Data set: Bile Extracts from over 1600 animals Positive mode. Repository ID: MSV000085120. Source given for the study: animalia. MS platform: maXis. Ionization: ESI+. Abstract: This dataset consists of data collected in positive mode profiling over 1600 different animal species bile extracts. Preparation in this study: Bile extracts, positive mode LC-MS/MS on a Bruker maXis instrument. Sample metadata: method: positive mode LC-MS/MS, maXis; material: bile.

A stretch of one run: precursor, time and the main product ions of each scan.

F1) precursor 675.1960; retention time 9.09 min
123.1222 3
135.0032 6
158.9638 6
184.0733 7
184.8989 2
200.8595 3
200.8843 3
200.9548 58
216.8782 2
216.9210 4
226.8772 2
226.9476 12
268.9402 4
269.9488 2
294.8619 3
301.0577 3
305.8282 2
336.9203 13
349.0454 6
356.0699 2
357.0683 6
359.0369 3
368.8898 2
378.9305 2
385.1084 2
660.4629 2
672.0890 3
672.1295 2
672.1813 3
672.5426 2
673.2114 2
675.1940 100

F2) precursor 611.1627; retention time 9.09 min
104.1090 6
135.0079 10
140.9687 3
158.9634 4
162.9934 4
172.9729 4
174.9570 5
184.0748 31
200.9523 97
201.9613 3
202.9782 3
226.9467 8
242.0458 5
270.9763 12
301.1442 8
336.9229 13
543.1117 5
571.1501 4
608.1953 3
608.4712 6
609.1409 25
609.2466 3
611.1624 100

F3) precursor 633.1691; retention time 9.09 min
158.9657 47
184.8928 8
226.8825 6
226.9503 100
245.0567 4
253.8882 5
294.9308 5
294.9571 7
301.1382 6
302.1477 6
326.8933 4
336.9269 4
362.9225 6
571.3682 8
572.3720 5
591.3848 6
629.1818 5
630.0647 4
630.1101 3
630.1613 7
630.1859 8
631.0344 5
631.1666 82
631.4601 8
631.5246 4

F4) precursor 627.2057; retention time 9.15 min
158.9646 6
200.9560 8
216.9225 4
226.9527 8
301.1384 100
302.1395 17
311.2789 3
340.3600 5
349.0554 14
350.0523 4
560.2474 6
624.6291 4
625.0120 7
625.1746 85

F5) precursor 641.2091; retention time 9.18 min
158.9679 4
167.0580 3
200.9474 3
226.9498 3
283.2652 3
295.1582 3
301.0444 5
301.1154 3
301.1427 3
364.2401 2
542.4922 3
638.1729 4
639.1383 4
639.2332 3
639.2580 4
639.3981 3
641.2113 100

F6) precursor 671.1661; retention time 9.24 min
135.0058 1
158.9659 2
216.9232 1
223.0617 1
225.0154 1
225.0472 1
226.0309 1
226.9553 2
227.0387 1
270.9718 1
285.0028 1
285.9979 1
299.0589 2
300.0625 1
329.2425 1
349.0570 3
355.0748 1
357.0709 1
360.0072 1
375.0673 1
605.3418 1
629.3680 1
631.1216 1
668.1879 1
668.5306 1
669.1963 2
671.1637 100

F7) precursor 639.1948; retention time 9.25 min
135.0057 4
167.9949 2
200.9511 5
207.0375 2
226.9525 5
237.1220 2
301.1422 7
636.4778 2
637.0425 3
637.1755 26
637.4624 2
639.1913 100

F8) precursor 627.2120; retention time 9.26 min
158.9706 5
216.9182 7
226.9159 3
226.9512 13
227.9577 3
301.0172 4
301.1387 100
302.0969 4
302.1459 17
303.1261 5
311.2741 4
340.3458 4
349.0567 19
350.0565 4
560.2440 6
625.0665 3
625.1783 40

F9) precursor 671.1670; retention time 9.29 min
106.9692 4
135.0065 5
158.9405 4
158.9711 8
176.0047 4
192.9142 4
200.9564 11
216.9283 5
226.9531 15
270.9722 6
299.0685 4
329.2343 6
349.0545 10
355.0698 6
362.9173 4
617.0703 4
629.3182 7
629.3906 16
630.3746 9
668.1980 4
669.1633 12
669.2271 3
669.5464 3
671.1701 100

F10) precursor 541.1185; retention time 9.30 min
541.1181 100

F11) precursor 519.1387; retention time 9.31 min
147.0659 6
149.0462 8
167.0568 55
168.0591 9
169.0544 4
223.0622 5
225.0442 15
239.0942 14
264.2684 5
281.0487 12
282.0517 4
283.0342 10
284.0316 4
299.0617 100
300.0611 25
301.0606 12
326.9591 5
344.9763 25
345.9791 7
346.9722 6
359.0248 6
415.0355 5

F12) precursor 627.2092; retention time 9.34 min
135.0032 4
158.9663 6
200.9410 5
216.9176 12
217.9386 3
218.9088 5
226.9035 4
226.9538 20
301.0785 7
301.1371 100
302.1443 20
311.2989 5
312.2949 4
319.1536 5
340.3539 8
349.0577 15
560.2554 10
560.4851 11
561.5029 4
624.6374 5
625.1684 8

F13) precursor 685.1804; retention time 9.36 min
105.0781 1
158.9664 2
200.9478 1
216.9227 1
218.9231 2
225.0489 1
226.9499 4
241.1021 1
246.0715 1
270.9677 1
299.0552 1
300.0677 1
301.0588 1
301.1406 1
310.9174 1
341.0110 1
349.0608 2
355.0690 1
356.0655 1
358.0457 1
362.9081 1
372.0927 1
420.9959 1
435.9590 1
460.8494 1
553.4018 1
560.2498 1
560.4895 1
561.4942 1
649.1706 1
665.2133 1
682.2111 1
683.1096 1
683.1673 2
683.2214 3
685.1779 100

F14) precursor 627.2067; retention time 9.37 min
158.9619 12
174.9609 3
200.9532 12
216.9245 12
218.9145 6
226.9514 6
227.9553 4
263.0863 3
285.1650 3
286.0334 4
301.0612 4
301.1412 100
302.1428 31
303.1337 3
311.2943 4
340.3539 16
341.3453 3
349.0542 12
350.0534 5
352.9228 3
558.2477 4
560.1110 4
560.2441 7
560.4017 5
560.4400 6
560.4941 31
561.4686 11
562.5301 3
624.6282 5
625.1880 6

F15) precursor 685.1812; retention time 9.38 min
134.9936 1
158.9475 2
158.9653 2
167.0560 1
175.0349 1
200.9520 3
207.0329 1
216.9221 3
217.1002 1
218.9235 1
225.0475 1
226.9519 4
227.0436 2
227.9576 1
245.0857 1
270.9823 1
272.0040 1
300.0135 1
301.1485 1
343.2271 1
349.0594 1
355.0615 2
357.0522 2
429.4191 1
556.2979 1
560.4955 2
561.4302 1
561.4908 1
615.2034 1
618.1107 1
683.0853 1
683.2009 3
683.4832 1
685.1828 100

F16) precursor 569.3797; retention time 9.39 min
134.9979 5
158.9680 58
176.0714 6
184.8939 6
200.9418 8
226.9505 100
227.0081 4
227.9502 8
228.9573 5
252.8880 5
284.2924 11
293.1871 4
294.9421 6
303.1366 4
311.3002 6
312.3242 5
345.1279 6
452.3264 4
457.2477 24
458.2183 5
458.2555 6
567.4696 4
569.3809 31

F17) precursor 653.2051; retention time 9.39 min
135.0029 7
158.9663 6
174.9510 7
190.9327 5
200.9189 3
200.9578 14
216.9150 9
226.9540 12
237.0766 5
242.9365 8
244.9733 9
270.9757 8
310.9359 4
320.8267 4
608.4218 5
650.4142 4
651.1475 12
651.1855 13
651.3972 4
651.4990 5
651.5505 3
653.2095 100

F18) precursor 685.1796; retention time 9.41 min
134.9888 2
158.9652 8
200.9555 3
204.9631 2
216.9254 7
218.9163 4
223.0071 2
226.9138 2
226.9556 8
243.9472 2
245.0857 4
301.1389 3
326.9059 2
342.8764 2
349.0446 3
352.8917 2
355.0695 4
357.0707 3
360.0298 2
360.3131 3
371.1122 3
372.0844 3
537.8445 2
549.4002 2
560.5040 4
561.5118 3
682.1978 3
682.2513 2
683.2024 9
683.5208 2
685.1822 100

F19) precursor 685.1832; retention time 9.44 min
133.8999 1
157.0056 1
158.9135 2
158.9700 5
200.9347 2
200.9576 5
208.8835 1
216.8810 2
216.9204 10
218.9191 4
223.0584 2
223.8871 1
226.8750 2
226.9551 8
243.9490 1
305.2368 1
314.8816 2
342.8754 2
351.1795 1
355.0627 3
405.2060 1
411.9586 1
429.0927 2
532.9412 1
543.0726 1
617.1334 4
682.2249 3
683.2156 7
683.5582 2
685.1828 100

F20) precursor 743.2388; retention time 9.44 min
135.0027 5
158.9706 7
168.9576 4
190.9274 4
200.9519 100
201.9608 4
206.9211 4
216.9252 17
218.9232 5
226.9554 29
270.9803 6
336.9259 19
359.0351 5
404.9155 9
447.3021 4
462.3568 4
472.8930 6
474.9440 4
521.1652 8
522.1175 4
662.1439 3
740.1732 6
741.2417 6
743.2435 51

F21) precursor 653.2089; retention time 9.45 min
135.0035 8
158.9643 6
174.9465 3
175.0389 3
200.9495 9
216.9165 5
226.9284 8
226.9547 19
242.9739 3
244.9817 6
315.0062 4
415.0421 4
527.3882 3
587.3392 3
638.4294 3
650.2703 3
651.1547 6
651.1963 10
653.2080 100

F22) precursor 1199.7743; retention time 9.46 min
158.9616 4
216.9256 2
226.9505 7
270.9821 2
336.9157 2
362.9286 2
406.9568 2
430.8815 5
430.9192 2
528.8680 2
556.8702 2
626.8593 2
652.8936 2
666.4308 2
666.4837 2
666.5202 2
724.8144 3
725.5389 9
726.5423 3
734.7908 3
752.8510 2
830.8098 2
849.1862 2
930.8165 2
1196.8059 2
1197.7209 3
1199.7842 100

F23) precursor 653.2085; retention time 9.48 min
135.0063 12
158.9623 6
174.9536 8
175.0393 5
176.0688 7
176.9946 4
200.9495 12
225.0462 5
226.9402 18
243.9350 8
244.9506 5
244.9769 17
270.9764 5
310.9168 5
329.1703 5
352.8900 6
583.2123 6
587.4465 5
649.4239 5
651.1576 7
651.2076 5
653.2099 100

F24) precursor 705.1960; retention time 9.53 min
158.9622 11
184.0752 100
185.0795 8
200.9535 6
226.9543 52
294.9362 4
362.9263 3
702.1954 3
703.2118 5

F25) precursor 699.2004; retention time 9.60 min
135.0045 4
158.9646 17
176.0710 3
184.0747 27
200.9555 7
216.9192 2
218.9203 3
226.9520 59
285.0182 3
286.9199 2
294.9380 5
310.9276 2
311.2486 2
311.2910 6
336.9173 2
355.0830 2
357.1484 2
359.0236 2
362.9233 4
430.8863 2
476.9671 2
543.0651 2
560.4818 2
645.3248 4
646.3519 2
696.2181 2
697.0415 3
697.1815 6
697.2167 5
699.1990 100

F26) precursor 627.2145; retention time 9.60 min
135.0040 5
158.9652 22
200.9434 3
216.9241 20
218.9169 7
226.9517 21
301.0502 3
301.1395 100
302.1470 22
311.2985 6
312.2773 4
312.3061 5
340.3457 11
349.0503 12
350.0502 3
352.9117 4
353.8947 3
362.9255 4
560.5080 3
561.4644 3
561.4963 4
624.6335 7
625.1780 5
625.2365 5

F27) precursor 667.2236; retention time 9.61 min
132.9911 3
135.0058 11
158.9638 30
184.8824 3
190.9267 3
200.9137 3
200.9530 23
216.9257 4
226.9471 36
227.9551 6
232.9115 3
263.2430 3
270.0121 4
270.9755 7
291.2150 3
294.9429 4
299.0761 4
311.2961 22
312.3020 7
324.8982 6
327.0776 5
378.9299 4
394.8777 6
413.2178 3
663.4816 3
664.4747 4
665.1960 9
665.4406 5
665.4870 3
667.2180 100

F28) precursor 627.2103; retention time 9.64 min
158.9696 26
200.9479 19
216.9229 18
218.9197 12
226.9525 47
244.9745 4
284.9042 7
298.0286 4
301.1406 100
302.1403 18
303.1526 4
311.2920 7
312.3094 4
340.3190 7
340.3624 7
349.0276 6
349.0634 15
350.0585 4
352.8980 4
558.2491 5
560.2524 13
624.6178 6
625.1736 7
625.3176 4

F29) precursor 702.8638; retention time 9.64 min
158.9654 19
184.0746 100
185.0794 5
200.9546 4
216.9199 4
226.9517 67
294.9369 4
362.9258 7
645.3737 4
699.1776 4
699.2142 4
700.1252 3
700.2015 9
701.1844 10

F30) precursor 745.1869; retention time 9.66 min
132.9922 3
135.0061 3
158.9685 2
167.0644 2
174.9552 4
200.9064 2
200.9534 52
216.9239 4
226.9483 19
227.0450 2
270.9767 9
272.9432 2
299.0647 2
310.9133 2
310.9608 2
336.9236 12
338.9318 2
338.9667 2
355.0642 2
404.9207 2
405.9237 2
406.9209 3
406.9662 2
409.8841 2
472.9008 5
473.9108 2
498.9101 2
514.8838 2
743.1393 3
743.1776 4
743.2404 5
743.5460 2
745.1850 100

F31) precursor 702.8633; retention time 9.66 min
158.9661 17
184.0291 3
184.0748 100
185.0750 7
226.9035 4
226.9522 63
294.9347 5
362.9225 5
699.2003 4
700.2005 5
701.1851 7

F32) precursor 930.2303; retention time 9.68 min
135.0048 4
146.9887 2
158.9681 6
176.0665 2
200.9435 3
216.9229 7
226.9516 18
227.9498 1
270.9789 2
294.9271 2
301.1323 2
320.8680 2
326.8958 2
327.2163 1
336.9271 4
352.8418 1
352.9002 4
354.8942 3
362.9259 3
371.1039 2
388.8496 2
394.8829 2
396.8865 2
420.8718 4
422.8784 2
430.9121 2
520.8433 2
542.4220 2
542.4874 4
543.5010 2
666.4479 4
666.4913 5
667.5027 2
725.5664 8
726.5514 6
930.2283 100

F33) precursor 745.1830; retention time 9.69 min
135.0087 13
158.9624 19
200.9554 100
216.9264 9
225.0454 4
226.8531 4
226.9538 36
227.9527 6
268.9326 4
270.9718 31
288.1472 4
336.9156 19
359.0329 4
404.9152 14
406.9197 4
409.1215 6
540.8742 4
666.4678 5
743.1866 6
745.1813 63

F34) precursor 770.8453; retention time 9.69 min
158.9667 24
216.9285 7
225.0481 3
226.9510 100
260.9469 4
270.9672 5
294.9422 14
362.8912 5
362.9326 21
363.9336 3
430.9130 11
767.0170 3
767.1469 11
768.1597 24
769.1434 22
769.2347 7
769.3188 4

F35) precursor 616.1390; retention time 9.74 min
167.0590 3
169.0512 1
239.0925 4
240.0978 3
241.0890 3
242.0905 1
285.0131 2
286.0090 2
287.0097 3
288.0098 1
299.0536 2
300.0659 3
301.0572 3
302.0619 1
355.0670 2
356.0714 3
357.0666 6
358.0680 5
359.0641 2
420.9940 1
421.9899 2
422.9966 1
616.1400 100

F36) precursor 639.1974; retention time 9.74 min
134.0265 3
158.9611 5
161.0225 3
174.0288 3
200.9516 10
216.9234 3
226.9164 3
226.9567 16
243.9448 4
298.9115 3
299.0620 3
301.0614 4
301.1420 12
302.1479 3
303.1375 3
310.9359 3
439.1884 3
544.0701 3
620.2689 3
636.2632 3
637.2101 3
637.2438 3
637.5558 3
639.1990 100

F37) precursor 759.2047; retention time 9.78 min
135.0036 1
158.9626 4
184.0726 5
200.9568 5
216.9256 21
218.9226 3
226.9518 28
270.9793 1
284.9127 2
294.9446 3
302.1572 1
316.8513 1
336.9136 2
352.8851 4
354.8846 2
362.9216 4
378.8571 2
394.9066 1
401.0087 1
404.9050 1
420.8778 6
422.8829 2
430.9164 3
472.9144 2
488.8691 2
496.2633 1
639.7415 1
691.5297 2
757.0601 2
757.1245 1
757.2004 2
759.2017 100

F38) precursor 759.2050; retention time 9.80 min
158.9611 11
159.9530 2
169.0836 3
172.0130 3
186.9876 2
200.9535 12
216.9259 24
218.9217 9
218.9796 2
224.0635 2
226.9067 3
226.9523 68
256.1376 3
284.9904 3
294.9344 4
336.9194 6
352.9006 12
357.0932 3
362.9243 4
404.8680 3
420.7907 2
420.8918 3
421.9012 3
430.9129 6
488.8612 3
490.8899 3
610.8033 2
691.5063 3
691.5380 5
692.5329 3
755.2372 3
756.3014 2
757.1839 10
757.2542 6
759.2049 100

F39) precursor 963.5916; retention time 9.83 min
158.9657 5
216.9247 6
226.9526 15
299.1829 14
301.0865 3
301.1419 31
302.1419 6
352.8994 4
362.9272 5
420.8832 6
488.8803 4
685.3269 6
685.4363 100
686.4364 41
687.4448 13

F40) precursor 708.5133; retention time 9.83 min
114.0682 8
118.0913 8
158.9631 10
176.0675 6
184.0748 42
185.0729 11
186.0800 7
200.9555 22
226.9530 23
228.9572 10
243.9439 7
252.9665 6
336.9281 6
383.1508 7
439.1935 19
440.2097 6
495.1980 6
495.2694 73
496.2108 31
496.2658 23
551.2414 9
551.3287 100
552.3315 47
553.2960 11
553.3414 15
607.2657 6
607.3926 75
608.3920 43
609.3952 9
639.5079 7
641.5001 10
663.4587 37
664.4429 14
705.1355 8
706.1376 11
706.2134 6
